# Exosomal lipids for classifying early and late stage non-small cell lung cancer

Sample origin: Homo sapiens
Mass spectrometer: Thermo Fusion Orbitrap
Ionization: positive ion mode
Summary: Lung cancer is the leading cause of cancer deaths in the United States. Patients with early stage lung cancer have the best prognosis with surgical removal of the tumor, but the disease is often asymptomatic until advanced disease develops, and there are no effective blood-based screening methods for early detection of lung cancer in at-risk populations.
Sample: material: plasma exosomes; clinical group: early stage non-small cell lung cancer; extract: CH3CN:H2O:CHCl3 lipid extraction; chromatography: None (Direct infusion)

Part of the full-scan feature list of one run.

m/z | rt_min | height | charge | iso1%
676.680 | 0.96 | 8.6e5 | - | -
311.314 | 0.96 | 2.5e5 | - | -
713.632 | 1.05 | 2.6e5 | 1 | 44
334.310 | 1.05 | 1.1e5 | - | -
304.248 | 1.05 | 8.0e4 | - | -
424.282 | 1.14 | 6.6e5 | 1 | 22
392.293 | 1.14 | 1.6e5 | - | -
348.266 | 1.14 | 1.3e5 | - | -
376.298 | 1.23 | 3.3e6 | 1 | 23
454.171 | 1.23 | 3.2e5 | - | -
652.500 | 1.23 | 1.7e5 | - | -
1038.744 | 1.23 | 1.6e5 | 1 | 74
430.264 | 1.23 | 1.1e5 | - | -
406.308 | 1.23 | 1.1e5 | - | -
895.715 | 1.23 | 1.1e5 | - | -
626.302 | 1.23 | 1.0e5 | - | -
485.303 | 1.23 | 9.3e4 | - | -
455.166 | 1.23 | 9.2e4 | - | -
363.261 | 1.23 | 8.8e4 | - | -
374.282 | 1.23 | 8.1e4 | - | -
313.199 | 1.23 | 7.0e4 | - | -
822.482 | 1.23 | 7.0e4 | - | -
368.425 | 1.32 | 1.3e7 | 1 | 26
388.254 | 1.32 | 2.4e6 | 1 | 18
701.410 | 1.32 | 2.2e6 | 1 | 48
340.394 | 1.32 | 1.9e6 | 1 | 25
344.228 | 1.32 | 1.8e6 | 1 | 14
476.307 | 1.32 | 1.4e6 | 1 | 22
400.379 | 1.32 | 1.0e6 | 1 | 25
327.201 | 1.32 | 7.3e5 | 1 | 16
256.175 | 1.32 | 6.9e5 | - | -
372.347 | 1.32 | 5.2e5 | 1 | 19
371.228 | 1.32 | 4.5e5 | - | -
666.640 | 1.32 | 4.5e5 | 1 | 48
564.359 | 1.32 | 4.2e5 | 1 | 28
283.175 | 1.32 | 3.0e5 | - | -
312.362 | 1.32 | 2.8e5 | - | -
284.331 | 1.32 | 2.5e5 | - | -
608.385 | 1.32 | 2.4e5 | - | -
217.105 | 1.32 | 1.9e5 | - | -
608.473 | 1.32 | 1.8e5 | - | -
409.183 | 1.32 | 1.6e5 | - | -
365.157 | 1.32 | 1.6e5 | - | -
791.569 | 1.32 | 1.6e5 | - | -
664.624 | 1.32 | 1.5e5 | - | -
396.456 | 1.32 | 1.4e5 | - | -
277.105 | 1.32 | 1.4e5 | - | -
740.552 | 1.32 | 1.4e5 | 1 | 72
394.874 | 1.32 | 1.2e5 | - | -
398.363 | 1.32 | 1.2e5 | - | -
522.597 | 1.32 | 1.2e5 | - | -
212.149 | 1.32 | 1.1e5 | - | -
200.237 | 1.32 | 1.1e5 | - | -
518.317 | 1.32 | 1.1e5 | - | -
564.447 | 1.32 | 1.1e5 | - | -
570.458 | 1.32 | 9.4e4 | - | -
566.463 | 1.32 | 9.4e4 | - | -
714.536 | 1.32 | 8.4e4 | - | -
298.178 | 1.32 | 7.1e4 | - | -
432.280 | 1.41 | 2.0e6 | 1 | 18
195.123 | 1.41 | 1.6e6 | 1 | 6
300.202 | 1.41 | 1.2e6 | - | -
343.295 | 1.41 | 9.0e5 | 1 | 18
520.333 | 1.41 | 7.1e5 | 1 | 27
638.608 | 1.41 | 6.0e5 | 1 | 44
268.191 | 1.41 | 4.9e5 | 1 | 21
371.327 | 1.41 | 4.9e5 | - | -
516.302 | 1.41 | 3.8e5 | 1 | 22
604.354 | 1.41 | 2.8e5 | - | -
272.258 | 1.41 | 2.6e5 | - | -
610.577 | 1.41 | 2.5e5 | - | -
399.358 | 1.41 | 2.4e5 | - | -
428.249 | 1.41 | 2.3e5 | - | -
240.232 | 1.41 | 2.2e5 | - | -
300.290 | 1.41 | 2.0e5 | - | -
353.209 | 1.41 | 1.8e5 | - | -
415.254 | 1.41 | 1.5e5 | - | -
386.238 | 1.41 | 1.5e5 | - | -
310.913 | 1.41 | 1.5e5 | - | -
718.837 | 1.41 | 1.3e5 | - | -
321.131 | 1.41 | 1.3e5 | - | -
1204.077 | 1.41 | 1.3e5 | - | -
384.223 | 1.41 | 1.2e5 | - | -
427.389 | 1.41 | 1.2e5 | - | -
453.210 | 1.41 | 1.0e5 | - | -
474.291 | 1.41 | 1.0e5 | - | -
365.277 | 1.41 | 9.8e4 | - | -
752.623 | 1.41 | 7.9e4 | - | -
261.131 | 1.41 | 7.6e4 | - | -
453.167 | 1.49 | 1.4e6 | - | -
239.149 | 1.49 | 9.8e5 | 1 | 11
242.925 | 1.49 | 4.3e5 | - | -
739.575 | 1.49 | 3.3e5 | 1 | 55
472.275 | 1.49 | 3.3e5 | - | -
381.251 | 1.49 | 1.7e5 | - | -
1215.747 | 1.49 | 1.3e5 | 1 | 81
457.271 | 1.49 | 1.2e5 | - | -
349.178 | 1.49 | 1.1e5 | - | -
561.331 | 1.49 | 9.5e4 | - | -
414.431 | 1.49 | 9.2e4 | - | -
